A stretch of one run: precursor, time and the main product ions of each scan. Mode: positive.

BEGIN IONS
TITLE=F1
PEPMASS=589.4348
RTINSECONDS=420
86.095 85
97.064 105
111.081 75
150.099 105
164.069 78
188.022 65
212.125 102
223.126 82
235.964 71
256.966 78
271.228 78
288.182 71
299.148 68
300.925 61
305.071 126
310.312 85
316.784 71
336.877 61
343.105 61
343.170 761
344.180 88
345.187 116
349.202 65
367.207 78
394.209 68
402.228 82
465.270 95
467.236 65
480.969 61
492.341 92
496.017 61
536.977 88
543.348 65
559.017 68
587.301 177
589.431 999
END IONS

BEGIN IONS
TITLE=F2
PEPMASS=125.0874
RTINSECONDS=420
83.060 243
84.960 91
106.065 65
107.060 87
125.086 999
END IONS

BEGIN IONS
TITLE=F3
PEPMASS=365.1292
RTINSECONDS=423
87.047 366
90.978 999
117.088 383
121.080 700
125.085 366
147.116 483
151.068 266
169.125 266
243.107 616
253.936 366
259.125 400
265.093 416
305.175 400
324.770 316
362.285 333
363.191 383
363.313 533
END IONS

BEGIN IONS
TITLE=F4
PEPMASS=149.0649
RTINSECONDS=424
105.034 999
108.069 851
132.054 666
END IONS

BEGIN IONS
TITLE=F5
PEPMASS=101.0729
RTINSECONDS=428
97.028 203
101.073 999
END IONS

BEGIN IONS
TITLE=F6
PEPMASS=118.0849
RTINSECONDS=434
94.945 49
115.962 41
118.088 999
END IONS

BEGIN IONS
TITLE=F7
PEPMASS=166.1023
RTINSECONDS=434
83.062 66
84.962 183
94.067 47
108.057 33
120.067 35
124.089 999
125.079 105
126.082 43
148.082 51
150.054 45
END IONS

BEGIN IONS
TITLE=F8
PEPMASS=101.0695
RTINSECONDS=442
100.076 83
100.111 248
101.072 999
END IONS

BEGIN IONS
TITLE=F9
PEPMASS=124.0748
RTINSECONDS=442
83.063 999
84.057 687
END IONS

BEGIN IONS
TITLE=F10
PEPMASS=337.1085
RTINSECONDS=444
276.318 5
337.109 999
END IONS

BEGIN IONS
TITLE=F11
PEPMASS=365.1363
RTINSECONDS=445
94.065 308
95.072 354
158.964 999
168.038 446
169.051 400
220.131 354
273.956 461
292.199 323
318.909 430
336.901 369
347.149 338
363.226 661
END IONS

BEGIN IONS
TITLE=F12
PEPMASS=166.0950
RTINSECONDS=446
84.936 44
84.958 61
96.084 42
107.010 76
120.066 68
123.084 73
124.057 44
124.090 999
125.073 305
125.092 86
149.069 93
END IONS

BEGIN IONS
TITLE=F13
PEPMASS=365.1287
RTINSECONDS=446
112.055 534
161.019 488
161.137 465
164.940 790
165.088 372
184.076 465
186.075 511
195.099 441
205.081 465
280.777 534
286.843 674
305.173 395
307.311 465
317.921 534
349.194 395
349.294 999
350.042 743
363.178 372
END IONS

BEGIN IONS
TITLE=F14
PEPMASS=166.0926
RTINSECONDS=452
123.052 42
123.949 57
124.088 999
125.083 119
137.949 70
149.092 31
150.097 37
END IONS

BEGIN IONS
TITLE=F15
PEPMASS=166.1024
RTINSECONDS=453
83.060 44
84.046 39
84.960 50
107.051 44
120.086 44
122.039 42
123.084 54
124.089 999
125.073 137
140.084 37
148.072 39
148.090 37
149.073 46
149.092 60
151.014 40
166.099 828
END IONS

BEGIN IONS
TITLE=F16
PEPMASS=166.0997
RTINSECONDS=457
124.089 700
125.050 31
125.092 42
148.082 35
150.073 47
151.083 57
166.100 999
END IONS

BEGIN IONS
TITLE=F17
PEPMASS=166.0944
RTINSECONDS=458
81.046 33
107.061 48
120.081 56
124.088 999
125.073 192
137.090 67
148.063 52
148.095 65
149.110 52
151.981 61
END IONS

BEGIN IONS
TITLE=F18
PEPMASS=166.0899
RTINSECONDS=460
84.046 68
84.955 36
124.042 40
124.088 999
125.076 128
126.078 63
148.088 77
END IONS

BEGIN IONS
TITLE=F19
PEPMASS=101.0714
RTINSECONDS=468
83.084 111
101.072 999
END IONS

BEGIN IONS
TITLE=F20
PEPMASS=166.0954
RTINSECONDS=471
123.092 31
124.087 928
125.082 98
126.057 43
148.090 31
166.099 999
END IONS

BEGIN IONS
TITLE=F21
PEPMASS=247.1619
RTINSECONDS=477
124.064 30
124.088 999
125.094 177
148.092 57
165.113 38
189.110 43
191.982 38
200.854 64
230.142 43
END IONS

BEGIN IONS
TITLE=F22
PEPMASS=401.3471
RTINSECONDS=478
82.950 118
86.090 45
108.089 35
121.102 43
131.085 30
141.077 47
149.097 41
154.966 32
155.062 32
157.105 41
164.080 43
175.115 49
179.185 34
197.135 32
216.925 41
217.196 43
219.219 41
242.846 35
245.228 37
249.177 35
255.061 49
258.868 47
264.938 30
265.061 54
324.271 43
332.105 32
340.220 58
359.153 41
383.331 30
399.100 49
399.154 49
399.199 47
399.314 633
399.365 60
401.347 999
END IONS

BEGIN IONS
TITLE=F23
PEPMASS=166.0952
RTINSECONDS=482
82.066 31
84.042 40
124.061 46
124.088 999
125.085 81
148.089 46
149.075 82
149.107 30
END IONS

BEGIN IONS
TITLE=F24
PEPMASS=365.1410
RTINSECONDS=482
85.022 13
90.976 9
145.934 10
147.115 12
157.084 15
158.961 8
163.069 13
165.053 17
178.012 13
179.063 8
184.898 12
197.017 11
197.088 10
210.121 11
226.956 11
241.103 9
244.109 20
251.129 11
254.224 13
262.890 18
273.953 13
287.052 14
296.870 9
297.126 11
302.048 9
303.187 12
305.178 8
308.299 16
318.766 15
320.855 9
332.666 11
340.225 11
341.224 12
363.225 25
363.249 24
365.141 999
END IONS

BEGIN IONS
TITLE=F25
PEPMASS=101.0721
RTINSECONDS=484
100.076 47
100.113 164
101.072 999
101.117 38
END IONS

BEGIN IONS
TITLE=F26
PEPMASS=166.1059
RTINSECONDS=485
83.059 89
84.044 87
84.063 35
122.071 80
123.092 63
124.088 999
125.087 100
147.098 71
148.090 153
149.084 70
150.072 122
150.988 41
END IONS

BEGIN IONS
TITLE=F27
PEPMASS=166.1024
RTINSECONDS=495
80.951 36
82.066 32
84.048 58
107.063 54
120.084 58
123.054 34
124.044 30
124.088 999
125.092 79
148.089 103
148.922 42
150.070 43
166.100 704
END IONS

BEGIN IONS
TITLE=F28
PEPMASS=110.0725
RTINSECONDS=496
88.006 689
97.010 316
106.016 999
110.074 695
END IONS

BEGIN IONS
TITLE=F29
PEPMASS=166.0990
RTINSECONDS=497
84.048 65
124.089 880
125.085 163
148.087 53
149.089 36
166.101 999
END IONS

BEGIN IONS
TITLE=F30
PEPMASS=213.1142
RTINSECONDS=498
169.037 55
169.074 55
195.112 57
213.116 999
END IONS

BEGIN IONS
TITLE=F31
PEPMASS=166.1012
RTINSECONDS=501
81.048 40
84.044 54
102.973 39
107.058 52
124.088 999
125.072 62
125.088 73
166.100 734
END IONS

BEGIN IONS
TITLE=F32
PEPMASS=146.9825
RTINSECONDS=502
103.042 80
104.048 299
123.965 999
125.970 61
131.066 53
145.077 49
146.980 258
END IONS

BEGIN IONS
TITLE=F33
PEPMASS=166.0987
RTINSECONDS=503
83.064 27
84.044 22
107.061 58
124.089 612
148.087 33
151.011 25
166.101 999
END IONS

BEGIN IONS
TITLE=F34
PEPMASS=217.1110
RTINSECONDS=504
80.949 119
83.061 91
90.978 122
130.974 81
133.931 75
134.071 105
151.929 81
176.103 129
189.963 78
201.033 75
217.107 999
END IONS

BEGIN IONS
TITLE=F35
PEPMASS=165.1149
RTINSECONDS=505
81.047 64
84.045 135
107.063 59
121.949 31
124.090 999
125.071 92
125.091 55
131.047 31
137.105 31
147.091 93
148.090 204
165.116 671
END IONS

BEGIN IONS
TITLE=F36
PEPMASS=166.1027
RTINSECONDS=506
84.046 53
107.059 42
121.031 32
123.090 39
124.089 802
125.089 122
137.094 29
139.044 39
147.099 46
148.087 112
166.102 999
END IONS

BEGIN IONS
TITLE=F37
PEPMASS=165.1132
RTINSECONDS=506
84.051 37
105.023 33
107.061 101
109.079 41
124.089 999
125.078 92
142.970 33
147.095 39
148.090 185
163.191 33
END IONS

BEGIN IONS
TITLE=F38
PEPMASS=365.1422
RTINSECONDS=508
90.975 151
138.913 39
151.101 52
158.961 89
163.077 48
184.869 39
184.888 168
188.970 79
191.091 37
226.951 35
243.109 66
245.037 41
245.122 46
275.133 35
277.009 46
295.046 33
301.095 48
306.212 43
339.172 41
350.271 50
363.198 54
363.341 33
365.137 999
END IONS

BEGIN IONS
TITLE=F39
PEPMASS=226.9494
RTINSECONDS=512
82.947 84
90.976 999
111.114 67
119.974 45
132.001 78
139.990 81
143.957 98
145.962 104
149.091 67
158.966 243
161.079 76
167.097 81
168.143 62
173.093 109
175.045 81
208.105 50
END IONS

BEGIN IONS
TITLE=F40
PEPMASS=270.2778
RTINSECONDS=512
100.111 42
102.067 55
136.147 38
148.092 123
149.074 123
182.107 47
184.890 40
184.998 36
208.882 53
223.986 114
230.140 432
233.019 38
235.148 47
270.280 999
END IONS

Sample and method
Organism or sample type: Homo sapiens
Acquired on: impact
Method: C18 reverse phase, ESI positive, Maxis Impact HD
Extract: ethanol-water (9:1)
Time: day 0
Clinical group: healthy
Material: feces
Title: Malawi Legume Study
Tags: Stool, metabolomics
